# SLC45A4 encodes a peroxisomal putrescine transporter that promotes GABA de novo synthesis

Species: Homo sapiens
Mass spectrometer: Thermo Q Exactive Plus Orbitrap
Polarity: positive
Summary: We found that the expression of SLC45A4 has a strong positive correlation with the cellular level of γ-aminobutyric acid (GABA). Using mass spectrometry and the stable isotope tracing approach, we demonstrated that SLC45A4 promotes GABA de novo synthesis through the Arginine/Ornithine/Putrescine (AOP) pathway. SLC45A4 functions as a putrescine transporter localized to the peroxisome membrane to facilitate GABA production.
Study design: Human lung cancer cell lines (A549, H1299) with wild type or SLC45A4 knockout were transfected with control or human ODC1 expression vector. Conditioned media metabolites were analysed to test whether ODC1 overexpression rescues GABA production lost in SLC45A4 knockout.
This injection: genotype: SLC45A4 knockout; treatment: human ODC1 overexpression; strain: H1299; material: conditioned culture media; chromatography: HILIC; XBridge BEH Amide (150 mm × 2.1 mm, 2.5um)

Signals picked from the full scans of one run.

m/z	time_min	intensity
209.129	4.53	6.4e4
152.071	4.53	6.4e4
183.102	4.53	6.0e4
207.124	4.53	5.8e4
304.285	4.53	5.1e4
278.212	4.53	5.1e4
141.102	4.53	4.9e4
175.097	4.53	4.7e4
584.918	4.53	1.0e5
164.079	4.53	7.7e4
132.150	4.53	6.5e4
195.150	4.53	5.9e4
267.180	4.53	5.2e4
591.851	4.53	5.1e4
183.113	4.53	4.5e4
173.129	4.54	1.3e5
186.113	4.54	5.3e4
114.067	4.54	5.0e4
197.122	4.54	4.7e4
235.118	4.54	9.5e4
226.144	4.54	8.3e4
363.228	4.54	6.8e4
267.172	4.54	6.7e4
140.046	4.54	6.7e4
126.067	4.54	6.0e4
179.118	4.54	6.0e4
185.129	4.54	5.9e4
295.159	4.54	4.9e4
230.175	4.54	4.6e4
262.165	4.54	4.5e4
148.097	4.55	1.5e5
301.213	4.55	8.6e4
166.098	4.55	7.6e4
198.186	4.55	6.9e4
167.118	4.55	6.5e4
202.144	4.55	6.4e4
601.947	4.55	6.3e4
243.065	4.55	5.4e4
253.191	4.55	5.1e4
127.062	4.55	5.1e4
644.951	4.55	5.1e4
146.081	4.55	5.0e4
488.395	4.55	4.9e4
247.154	4.55	4.9e4
117.066	4.55	4.5e4
240.152	4.55	4.5e4
357.088	4.56	2.5e5
605.867	4.56	1.0e5
244.264	4.56	6.4e4
264.145	4.56	6.3e4
175.108	4.56	5.6e4
323.197	4.56	5.1e4
178.108	4.56	5.0e4
198.113	4.56	4.7e4
232.023	4.56	4.5e4
385.279	4.56	4.4e4
182.103	4.56	4.4e4
74.061	4.56	5.1e4
225.196	4.56	4.5e4
415.278	4.57	5.2e4
324.275	4.57	4.6e4
379.070	4.57	8.5e4
174.149	4.57	6.1e4
358.091	4.57	5.4e4
524.863	4.57	4.7e4
338.106	4.58	1.1e5
254.124	4.58	5.9e4
266.160	4.58	4.6e4
218.139	4.58	4.4e4
289.101	4.59	6.2e4
460.312	4.59	4.5e4
580.910	4.59	9.9e4
550.915	4.60	1.3e5
596.937	4.60	7.6e4
573.912	4.60	7.3e4
582.921	4.60	5.5e4
533.887	4.60	5.2e4
400.255	4.60	4.4e4
570.940	4.61	2.2e5
160.097	4.61	6.2e4
495.869	4.61	5.6e4
586.964	4.61	5.3e4
213.160	4.61	5.2e4
388.212	4.61	4.7e4
357.283	4.61	4.4e4
179.057	4.61	4.4e4
478.860	4.62	8.4e4
567.942	4.63	9.4e4
536.885	4.63	8.5e4
593.938	4.63	7.9e4
512.896	4.63	6.6e4
657.945	4.63	6.3e4
589.962	4.63	6.2e4
138.066	4.63	5.1e4
437.291	4.63	4.4e4
598.944	4.63	4.4e4
595.914	4.64	7.1e4
668.823	4.65	4.5e4
504.338	4.66	4.4e4
598.913	4.68	1.4e5
104.053	4.71	1.2e5
209.139	4.71	4.5e4
220.118	4.72	1.8e5
226.129	4.72	1.8e5
151.062	4.72	1.5e5
335.182	4.72	7.9e4
672.409	4.72	4.9e4
152.054	4.75	1.2e5
242.100	4.75	9.8e4
420.280	4.76	1.4e5
102.038	4.76	9.3e4
187.058	4.76	8.7e4
148.043	4.76	6.4e4
397.081	4.77	6.7e4
309.127	4.77	6.7e4
159.970	4.77	4.4e4
324.275	4.78	4.4e4
307.111	4.78	8.9e4
229.987	4.78	4.5e4
227.992	4.79	1.1e5
133.983	4.80	1.7e5
144.102	4.83	2.1e5
680.480	4.88	4.5e4
368.426	4.89	4.6e4
401.208	4.89	1.6e5
287.100	4.89	8.1e4
177.143	4.92	5.5e4
140.068	4.92	7.0e4
269.016	4.93	1.2e5
402.212	4.93	4.5e4
267.172	4.93	4.6e4
254.005	4.95	1.4e5
230.989	4.95	1.0e5
138.030	4.95	5.8e4
163.983	4.95	4.9e4
270.074	4.98	4.9e4
232.023	5.01	6.7e4
247.034	5.01	9.7e4
267.065	5.03	4.7e4
403.102	5.03	4.4e4
342.239	5.04	4.7e4
265.177	5.07	1.2e5
201.976	5.07	5.5e4
214.988	5.07	1.9e5
580.910	5.07	7.2e4
243.083	5.07	5.0e4
536.886	5.08	5.4e4
482.406	5.08	4.8e4
595.936	5.09	1.4e5
256.014	5.09	9.5e4
577.913	5.09	5.6e4
573.912	5.09	5.4e4
495.869	5.09	4.9e4
512.896	5.09	4.8e4
139.050	5.10	2.3e5
279.074	5.10	5.0e4
567.942	5.10	4.6e4
242.023	5.10	4.6e4
402.118	5.10	6.9e4
619.883	5.11	8.8e4
672.409	5.11	4.9e4
199.039	5.11	4.5e4
304.285	5.13	6.4e4
133.983	5.14	1.4e5
182.103	5.14	6.6e4
129.019	5.14	4.6e4
227.992	5.15	1.4e5
228.196	5.15	6.6e4
229.987	5.15	5.5e4
400.255	5.15	5.0e4
268.212	5.17	4.7e4
264.061	5.18	9.1e4
322.187	5.18	5.5e4
230.248	5.19	7.1e4
259.105	5.19	6.5e4
327.142	5.19	5.2e4
123.081	5.19	4.4e4
249.050	5.20	1.6e5
233.005	5.20	4.8e4
282.191	5.20	6.4e4
200.201	5.21	5.2e4
326.218	5.21	5.0e4
158.191	5.21	4.7e4
182.978	5.21	2.2e5
101.072	5.21	1.7e5
205.147	5.22	8.4e4
286.127	5.22	4.4e4
592.391	5.24	1.1e5
169.170	5.24	1.1e5
307.187	5.24	1.6e5
351.213	5.24	1.1e5
415.278	5.24	1.0e5
460.312	5.24	1.0e5
548.365	5.24	1.0e5
636.417	5.24	9.2e4
459.305	5.24	9.2e4
393.265	5.24	8.5e4
416.286	5.24	8.3e4
481.318	5.24	8.1e4
328.212	5.24	8.1e4
